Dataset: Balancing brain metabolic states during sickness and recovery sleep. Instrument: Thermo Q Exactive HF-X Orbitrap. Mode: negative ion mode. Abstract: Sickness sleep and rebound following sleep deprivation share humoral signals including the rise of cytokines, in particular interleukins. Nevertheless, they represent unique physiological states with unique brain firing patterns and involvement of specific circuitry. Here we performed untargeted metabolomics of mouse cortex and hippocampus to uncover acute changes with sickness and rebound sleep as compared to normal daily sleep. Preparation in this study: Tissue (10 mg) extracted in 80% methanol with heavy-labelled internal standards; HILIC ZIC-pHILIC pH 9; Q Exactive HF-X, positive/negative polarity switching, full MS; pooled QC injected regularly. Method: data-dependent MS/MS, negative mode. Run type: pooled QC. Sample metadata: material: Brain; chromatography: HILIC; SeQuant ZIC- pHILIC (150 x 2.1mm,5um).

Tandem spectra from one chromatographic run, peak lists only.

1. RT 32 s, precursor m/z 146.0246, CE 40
55.5413	3
67.6745	3
85.7736	3
105.0452	4
107.1592	3
146.0246	100

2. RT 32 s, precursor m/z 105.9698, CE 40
64.0191	15
65.0145	22
66.9935	5
78.9590	100

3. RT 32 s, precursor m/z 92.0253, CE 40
59.9670	6
60.9665	7
65.0142	10
74.9906	30
75.9901	100
75.9942	16
92.0265	6

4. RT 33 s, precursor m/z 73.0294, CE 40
67.0781	1
73.0294	100

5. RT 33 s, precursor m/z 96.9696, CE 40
78.9589	100
78.9668	29
96.9695	18

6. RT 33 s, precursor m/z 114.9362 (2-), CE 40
59.0135	8
59.6900	7
71.0136	18
71.0502	71
91.5425	9
114.9363	100
169.5945	9

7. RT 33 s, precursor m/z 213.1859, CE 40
213.0134	9
213.0772	14
213.1506	8
213.1863	100

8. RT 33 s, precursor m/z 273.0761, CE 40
61.9882	100
116.9283	35
214.1674	5
233.2032	7

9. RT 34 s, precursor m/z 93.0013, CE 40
65.0396	25
73.0115	35
74.9907	100
76.9875	60
93.0014	52

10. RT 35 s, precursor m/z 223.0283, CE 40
74.9908	12
76.0156	2
112.0766	3
149.0093	9
206.9979	3
223.0283	100

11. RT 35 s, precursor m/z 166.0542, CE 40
68.9957	100
79.9573	37
80.9568	5

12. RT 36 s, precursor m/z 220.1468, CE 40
148.0527	6
205.1234	29
220.1467	100

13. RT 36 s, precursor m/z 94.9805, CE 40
77.9696	100
78.9590	9

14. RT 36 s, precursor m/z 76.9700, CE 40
59.9671	2
59.9850	3
61.9637	1
76.9700	100

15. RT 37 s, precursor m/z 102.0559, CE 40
52.0794	7
73.0295	64
102.0559	100

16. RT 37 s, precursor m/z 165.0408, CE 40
74.9907	8
79.9573	100
80.9650	6
91.0220	4
121.0294	33
149.0095	77
165.0413	16

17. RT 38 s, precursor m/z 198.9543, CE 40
93.8580	5
98.9547	6
113.0612	6
135.0449	5
137.0975	7
180.9428	14
198.9544	100

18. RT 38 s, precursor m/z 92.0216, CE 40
60.9667	7
65.0145	12
74.9907	27
75.9902	100
92.0212	12

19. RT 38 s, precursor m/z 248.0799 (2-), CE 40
79.9572	6
159.4238	4
176.9946	5
184.0017	87
184.5040	13
233.2103	4
248.0799	100

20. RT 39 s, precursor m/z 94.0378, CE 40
66.0347	9
76.9700	83
94.0377	100

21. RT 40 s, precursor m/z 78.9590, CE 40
78.9188	12
78.9590	100

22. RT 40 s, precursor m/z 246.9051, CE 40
115.9088	4
174.9870	4
246.9054	100

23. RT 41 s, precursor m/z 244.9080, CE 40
56.7968	3
78.6905	3
98.0823	3
144.6552	3
173.3973	3
244.9082	100

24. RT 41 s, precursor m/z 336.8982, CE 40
96.9597	33
261.2687	11
264.0256	13
274.8815	100
306.0510	11
318.8879	80
332.3403	11
336.8994	49

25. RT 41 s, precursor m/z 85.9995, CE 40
56.9526	7
80.0440	8
85.9995	100

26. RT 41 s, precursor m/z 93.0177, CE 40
65.0396	25
73.0114	44
74.9907	100
76.9875	57

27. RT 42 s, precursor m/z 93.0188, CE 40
65.0396	26
73.0114	40
74.9907	100
76.9876	57

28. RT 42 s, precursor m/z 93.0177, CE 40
65.0396	24
73.0115	38
74.9907	100
76.9876	61

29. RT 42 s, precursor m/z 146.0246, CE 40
100.8788	3
123.8334	3
146.0247	100

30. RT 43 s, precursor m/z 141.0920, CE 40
115.9344	14
141.0923	100

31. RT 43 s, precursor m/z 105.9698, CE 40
64.0191	10
65.0142	10
78.9590	100
105.9701	7

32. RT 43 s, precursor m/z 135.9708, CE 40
109.9419	100
135.9703	8

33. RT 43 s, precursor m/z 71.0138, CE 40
57.1191	6
71.0138	100

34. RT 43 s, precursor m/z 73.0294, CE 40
72.9931	2
73.0294	100

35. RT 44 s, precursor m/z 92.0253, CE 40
59.9669	4
60.9666	6
65.0143	8
74.9907	22
75.9901	100
75.9942	14

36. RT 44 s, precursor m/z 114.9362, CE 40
71.0139	19
71.0502	70
97.0292	9
114.9362	100

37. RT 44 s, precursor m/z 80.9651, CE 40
78.9590	97
80.9652	100

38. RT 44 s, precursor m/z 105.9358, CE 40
64.0190	41
65.0145	39
78.9590	100
105.9359	93

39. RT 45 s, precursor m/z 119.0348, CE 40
71.0143	31
73.0297	53
75.0094	19
98.0518	18
119.0348	100

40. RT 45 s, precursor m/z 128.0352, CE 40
119.0509	4
128.0352	100

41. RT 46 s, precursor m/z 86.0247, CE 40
57.0710	29
86.0244	100

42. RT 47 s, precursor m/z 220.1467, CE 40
55.0363	1
55.0389	1
148.0526	6
205.1233	26
220.1466	100

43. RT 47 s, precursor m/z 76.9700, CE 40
59.9671	2
59.9851	4
61.9639	1
76.9700	100

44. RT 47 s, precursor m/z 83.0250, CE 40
55.0186	10
83.0251	100

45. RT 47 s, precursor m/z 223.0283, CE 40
61.0938	2
74.9906	13
149.0095	10
206.9961	4
223.0284	100

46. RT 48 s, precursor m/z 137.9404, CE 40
108.0216	100
111.9375	60
137.9406	29

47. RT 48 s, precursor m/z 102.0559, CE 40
73.0294	75
102.0559	100

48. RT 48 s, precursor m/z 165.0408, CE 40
74.9906	7
79.9573	100
80.9651	6
121.0294	34
149.0094	81
165.0414	17

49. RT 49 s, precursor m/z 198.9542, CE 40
180.9439	20
198.9547	100

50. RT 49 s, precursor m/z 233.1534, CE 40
214.9146	9
233.1546	100

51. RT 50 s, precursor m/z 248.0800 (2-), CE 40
67.9045	4
79.9572	6
92.2538	4
122.9231	4
174.1044	4
176.9941	8
184.0015	76
184.5052	10
248.0800	100
345.1401	4

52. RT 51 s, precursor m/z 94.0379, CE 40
66.0349	8
76.9700	93
94.0377	100

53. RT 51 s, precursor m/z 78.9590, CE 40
78.9188	12
78.9590	100
79.0301	1

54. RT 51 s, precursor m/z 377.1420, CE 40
79.9573	22
166.0542	100

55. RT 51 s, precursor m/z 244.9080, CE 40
174.9706	4
233.2689	4
244.9081	100

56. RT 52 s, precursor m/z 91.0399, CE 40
59.9671	6
74.9907	100

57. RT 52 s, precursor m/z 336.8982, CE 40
55.9612	8
96.9597	29
274.8804	100
318.8880	75
336.8996	27

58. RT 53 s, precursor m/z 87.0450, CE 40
50.4560	97
53.1590	100

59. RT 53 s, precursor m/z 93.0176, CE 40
65.0396	25
73.0114	48
74.9907	100
76.9875	63

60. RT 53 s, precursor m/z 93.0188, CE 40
65.0395	29
73.0114	41
74.9907	100
76.9876	64

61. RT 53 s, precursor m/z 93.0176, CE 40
65.0395	30
73.0115	43
74.9907	100
76.9875	65

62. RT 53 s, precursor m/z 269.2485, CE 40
133.8994	5
232.8206	6
269.2484	100

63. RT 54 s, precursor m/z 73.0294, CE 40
56.0827	1
73.0294	100

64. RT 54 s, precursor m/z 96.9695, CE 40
78.9590	100
78.9667	27
96.9696	19

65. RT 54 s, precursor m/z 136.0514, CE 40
109.9419	100

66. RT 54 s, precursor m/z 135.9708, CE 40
109.9419	100
135.9704	8

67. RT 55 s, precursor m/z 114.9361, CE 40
71.0137	10
71.0501	46
92.9081	7
97.0291	7
114.9359	100

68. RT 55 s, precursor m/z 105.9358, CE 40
55.9096	4
64.0192	11
65.0143	14
78.9590	100
105.9359	85

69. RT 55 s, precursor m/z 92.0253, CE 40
59.9672	6
60.9668	4
65.0144	24
74.9908	30
75.9901	100
75.9942	15
92.0255	17

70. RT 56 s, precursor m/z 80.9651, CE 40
78.9590	100
80.9652	99

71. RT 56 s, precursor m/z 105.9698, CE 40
64.0191	22
65.0143	22
78.9590	100
105.9699	7

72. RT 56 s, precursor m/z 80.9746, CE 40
62.9636	5
78.9590	100
80.9745	86

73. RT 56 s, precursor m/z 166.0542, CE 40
68.9957	100
79.9573	42
80.9568	6

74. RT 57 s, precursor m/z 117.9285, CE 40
50.9983	2
74.0328	4
100.9260	26
117.9286	100

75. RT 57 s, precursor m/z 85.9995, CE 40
51.9275	13
74.0712	13
78.8896	14
85.9995	100

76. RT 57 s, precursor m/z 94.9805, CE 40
77.9696	100
78.9589	6

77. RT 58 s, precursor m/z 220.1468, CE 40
55.0363	1
134.0694	1
148.0530	6
205.1234	26
220.1471	100

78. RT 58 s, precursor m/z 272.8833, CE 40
61.9882	41
116.9284	100
173.1311	5
200.1065	4
272.8838	28

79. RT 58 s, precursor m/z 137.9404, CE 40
108.0217	100
111.9375	68
137.9406	37

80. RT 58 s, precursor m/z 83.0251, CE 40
55.0186	4
83.0251	100

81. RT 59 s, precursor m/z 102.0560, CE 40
51.6512	6
54.8501	6
60.4631	8
73.0295	54
102.0560	100

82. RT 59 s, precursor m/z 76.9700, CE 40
59.9672	2
59.9851	6
61.9641	1
76.9700	100

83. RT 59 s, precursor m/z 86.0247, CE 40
53.9766	25
86.0248	100

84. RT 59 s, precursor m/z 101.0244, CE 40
57.0345	100

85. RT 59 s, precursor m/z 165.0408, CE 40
74.9906	7
79.9574	100
80.9651	6
121.0295	32
149.0095	84
165.0414	17

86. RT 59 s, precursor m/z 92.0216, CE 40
59.9671	6
60.9668	6
65.0145	14
74.9908	27
75.9902	100
75.9943	16
92.0212	12

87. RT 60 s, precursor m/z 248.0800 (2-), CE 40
79.9575	5
176.9927	6
184.0018	78
184.5033	11
191.0091	4
231.8669	4
231.8883	3
248.0799	100

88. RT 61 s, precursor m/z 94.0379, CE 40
66.0347	7
76.9700	72
94.0379	100

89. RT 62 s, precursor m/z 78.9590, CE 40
78.9189	11
78.9590	100

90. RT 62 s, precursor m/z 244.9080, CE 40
54.0114	3
233.2749	5
244.9082	100

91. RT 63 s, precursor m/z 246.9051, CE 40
109.1190	3
118.9186	4
175.0750	4
198.2558	4
246.9052	100

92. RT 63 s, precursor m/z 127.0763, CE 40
83.0502	19
127.0763	100

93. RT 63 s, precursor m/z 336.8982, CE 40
59.9677	12
82.0253	13
96.9599	36
196.0928	12
224.2422	13
232.9882	21
247.8541	13
274.8809	100
318.8883	85
336.8981	45

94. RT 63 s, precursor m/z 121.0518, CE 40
77.0394	13
93.0345	100

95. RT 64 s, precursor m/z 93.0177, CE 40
65.0396	33
73.0114	45
74.9907	100
76.9877	69

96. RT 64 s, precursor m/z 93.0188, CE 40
65.0395	30
73.0115	46
74.9908	100
76.9876	73

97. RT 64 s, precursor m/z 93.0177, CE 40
65.0395	28
73.0114	50
74.9907	100
76.9875	66

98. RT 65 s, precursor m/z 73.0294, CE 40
72.9930	2
73.0294	100

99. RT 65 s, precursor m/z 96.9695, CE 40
78.9590	100
78.9668	32
96.9696	18

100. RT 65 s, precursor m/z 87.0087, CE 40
78.9592	100

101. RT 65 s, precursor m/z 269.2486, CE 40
173.9072	6
231.9583	8
269.2477	100

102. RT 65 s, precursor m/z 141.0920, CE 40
115.9349	14
141.0922	100

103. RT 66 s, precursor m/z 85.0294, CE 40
57.4468	4
85.0295	100

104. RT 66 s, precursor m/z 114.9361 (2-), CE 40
50.9632	4
53.6851	5
71.0136	5
71.0502	37
81.0562	4
97.0295	7
97.9312	6
106.1763	5
114.9352	100

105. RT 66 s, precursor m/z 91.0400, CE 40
59.9671	5
74.9907	100

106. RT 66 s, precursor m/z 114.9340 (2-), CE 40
59.0136	3
63.4171	2
71.0137	8
71.0502	30
83.0138	2
97.0295	7
97.9313	13
114.9352	100

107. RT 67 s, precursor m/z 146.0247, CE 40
50.0472	3
55.0263	3
61.9853	3
133.0894	2
146.0247	100

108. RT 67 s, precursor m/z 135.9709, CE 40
109.9419	100
135.9705	8

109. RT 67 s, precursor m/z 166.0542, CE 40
68.9957	100
79.9573	39
80.9568	5

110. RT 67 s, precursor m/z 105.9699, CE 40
64.0191	33
65.0144	37
78.9590	100
105.9703	6

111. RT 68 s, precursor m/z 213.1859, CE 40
213.0773	8
213.1119	6
213.1493	12
213.1860	100

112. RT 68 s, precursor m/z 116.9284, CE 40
68.3571	4
86.3744	5
100.9258	100

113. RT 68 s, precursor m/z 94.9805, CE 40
77.9696	100
78.9591	6

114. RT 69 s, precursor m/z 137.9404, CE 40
108.0216	100
111.9374	64
137.9405	32

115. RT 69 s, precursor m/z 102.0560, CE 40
61.9879	7
73.0295	54
79.1152	8
102.0559	100

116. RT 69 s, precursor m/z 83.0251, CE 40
55.0187	8
83.0251	100

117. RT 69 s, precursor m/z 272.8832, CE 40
61.9882	11
116.9285	100
228.9492	6
272.8833	28

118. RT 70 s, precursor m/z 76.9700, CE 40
59.9670	2
59.9851	3
61.9639	1
76.9700	100
